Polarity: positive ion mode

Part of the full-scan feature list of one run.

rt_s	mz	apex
874	687.080	2.2e1
874	772.454	2.1e1
874	685.074	3.9e1
874	989.434	3.8e1
874	145.953	2.7e1
874	101.078	2.4e1
874	570.309	1.6e1
875	639.080	4.8e1
875	579.522	1.7e1
875	949.452	1.7e1
875	641.055	3.2e1
876	610.588	1.7e1
876	494.445	1.8e1
876	540.512	1.4e1
877	140.996	4.6e1
877	186.982	3.8e1
877	527.202	2.3e1
877	564.520	2.3e1
877	608.574	2.0e1
877	272.081	2.0e1
877	480.419	1.8e1
877	532.441	1.4e1
877	291.599	3.9e1
877	620.556	1.8e1
878	1025.372	2.2e1
878	271.592	2.0e1
878	543.165	4.1e1
878	969.487	1.7e1
879	685.091	2.6e1
879	115.971	2.4e1
879	580.160	1.8e1
879	724.322	4.2e1
880	682.307	6.8e1
880	727.426	6.1e1
880	668.302	3.3e1
880	145.956	2.8e1
880	636.255	2.7e1
880	705.340	2.4e1
880	588.205	2.2e1
880	538.492	2.1e1
880	368.614	1.6e1
880	625.266	4.3e1
880	617.382	2.8e1
880	468.253	2.6e1
880	739.178	2.1e1
880	740.439	1.9e1
880	588.692	1.8e1
880	633.367	1.3e1
881	290.598	3.5e1
881	1024.370	2.2e1
881	498.289	1.4e1
881	383.169	4.4e1
881	625.282	3.6e1
881	578.155	3.2e1
881	566.526	2.5e1
881	384.170	2.3e1
882	182.965	3.6e1
882	767.406	2.0e1
882	302.965	5.2e1
882	413.263	1.6e1
882	158.963	1.4e1
883	449.235	6.0e1
883	578.517	2.2e1
883	431.205	1.8e1
883	580.157	1.8e1
883	548.474	1.6e1
884	186.979	3.2e1
884	536.470	1.9e1
884	526.496	1.7e1
885	604.538	1.8e1
885	574.494	1.5e1
885	450.235	1.4e1
885	270.089	7.0e1
885	113.018	3.4e1
885	508.236	3.3e1
885	639.081	3.1e1
885	494.447	2.2e1
885	622.574	2.0e1
885	572.476	1.8e1
885	560.474	1.7e1
886	743.383	4.2e1
886	646.589	2.1e1
886	417.212	1.4e1
886	485.259	4.9e1
886	508.242	4.0e1
886	673.378	3.9e1
886	483.248	3.2e1
886	548.493	1.7e1
886	634.575	1.6e1
887	506.223	5.0e1
887	691.399	3.8e1
887	727.431	3.0e1
887	520.452	2.3e1
887	687.099	2.1e1
887	529.348	4.4e1
887	145.960	2.7e1
887	632.584	1.8e1
888	606.544	2.1e1
888	544.152	1.9e1
888	270.589	1.7e1
